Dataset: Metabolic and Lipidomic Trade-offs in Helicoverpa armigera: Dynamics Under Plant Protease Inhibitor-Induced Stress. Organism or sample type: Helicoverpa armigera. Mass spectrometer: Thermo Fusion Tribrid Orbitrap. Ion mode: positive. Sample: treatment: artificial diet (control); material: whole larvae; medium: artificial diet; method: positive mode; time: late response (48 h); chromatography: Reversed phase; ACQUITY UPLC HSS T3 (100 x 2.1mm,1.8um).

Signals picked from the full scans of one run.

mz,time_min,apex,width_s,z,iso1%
532.355,4.29,2.2e5,67,1,32
461.288,4.29,5.7e4,34,-,-
396.359,4.29,5.6e4,23,-,-
539.371,4.29,5.3e4,16,1,44
390.277,4.29,4.8e4,20,-,-
494.325,4.29,4.3e4,18,-,-
506.361,4.29,4.2e4,14,-,-
424.376,4.32,1.0e5,11,-,-
295.263,4.32,5.4e4,36,-,-
649.466,4.32,5.2e4,14,1,48
367.369,4.32,4.7e4,20,-,-
335.295,4.32,4.6e4,16,-,-
464.314,4.35,2.6e5,18,1,29
355.285,4.35,1.8e5,27,1,18
263.237,4.35,1.5e5,31,1,21
439.237,4.35,1.2e5,14,1,23
337.274,4.35,1.1e5,25,1,28
507.225,4.35,8.2e4,22,1,29
732.548,4.35,8.0e4,58,-,-
381.298,4.35,5.5e4,11,-,-
482.406,4.38,3.9e5,18,1,27
380.350,4.38,2.7e5,13,1,23
321.279,4.38,7.5e4,14,-,-
338.305,4.38,5.5e4,11,-,-
536.380,4.38,4.3e4,11,-,-
343.261,4.38,4.2e4,18,-,-
495.345,4.41,1.1e5,11,-,-
303.268,4.41,7.7e4,11,-,-
359.358,4.41,7.7e4,13,-,-
508.377,4.41,4.4e4,13,-,-
438.379,4.44,3.3e5,18,1,22
344.316,4.44,1.7e5,18,1,24
408.293,4.44,1.7e5,16,1,27
466.330,4.44,1.3e5,16,1,37
455.353,4.44,7.1e4,14,1,34
358.388,4.44,6.6e4,14,-,-
358.393,4.44,6.2e4,9,-,-
298.274,4.44,5.1e4,22,-,-
864.632,4.44,4.9e4,16,1,34
490.390,4.44,4.6e4,14,-,-
555.856,4.44,4.4e4,121,-,-
366.298,4.47,1.3e5,13,-,-
437.342,4.47,7.9e4,16,1,44
414.394,4.47,6.5e4,18,1,30
498.416,4.50,1.1e5,14,1,29
623.350,4.50,8.6e4,22,1,38
861.550,4.53,1.2e5,29,1,53
393.240,4.56,2.7e5,27,1,26
394.353,4.56,1.8e5,16,1,21
358.383,4.56,1.3e5,18,-,-
751.440,4.59,1.9e5,14,1,49
746.485,4.59,1.8e5,14,1,55
372.311,4.59,6.2e4,22,-,-
767.414,4.59,5.7e4,14,1,63
287.222,4.62,1.1e5,145,1,19
481.366,4.65,6.3e5,13,1,34
423.362,4.65,3.5e5,13,1,31
441.373,4.65,1.2e5,13,1,34
445.254,4.65,6.5e4,11,-,-
405.352,4.65,6.1e4,13,-,-
476.410,4.65,6.0e4,13,1,47
279.232,4.68,1.0e6,16,1,21
293.248,4.68,6.7e5,14,1,19
333.240,4.68,5.4e5,36,1,19
509.279,4.68,3.0e5,72,1,21
427.303,4.68,1.8e5,13,1,27
328.357,4.68,1.4e5,16,1,24
356.316,4.68,1.3e5,20,1,19
261.221,4.68,1.3e5,16,1,17
497.339,4.68,1.2e5,13,1,37
349.214,4.68,9.8e4,29,1,24
504.442,4.68,7.7e4,13,1,33
503.421,4.68,7.3e4,9,-,-
350.327,4.68,5.9e4,25,-,-
395.316,4.68,5.1e4,13,-,-
575.260,4.68,5.1e4,11,-,-
300.290,4.71,8.1e5,14,1,19
328.285,4.71,1.2e5,20,1,23
322.272,4.71,1.1e5,13,1,17
425.299,4.71,9.7e4,13,1,26
992.559,4.71,7.7e4,13,-,-
312.363,4.71,4.3e4,18,-,-
677.403,4.74,9.0e4,13,1,42
370.404,4.77,4.6e5,16,1,27
355.368,4.77,1.8e5,14,1,28
655.421,4.77,7.7e4,13,1,46
353.209,4.80,9.6e5,13,1,21
332.280,4.80,6.7e5,16,1,18
301.237,4.80,5.2e5,16,1,22
241.180,4.80,3.8e5,14,1,13
651.481,4.80,3.2e5,9,1,37
359.291,4.80,1.8e5,13,1,22
346.295,4.80,1.4e5,13,1,23
821.519,4.80,1.1e5,9,1,49
524.395,4.80,6.6e4,18,-,-
594.364,4.80,4.6e4,13,-,-
315.243,4.83,8.1e4,11,-,-
524.346,4.83,6.0e4,33,-,-
1163.702,4.83,4.6e4,13,1,63
335.342,4.86,8.3e4,23,-,-
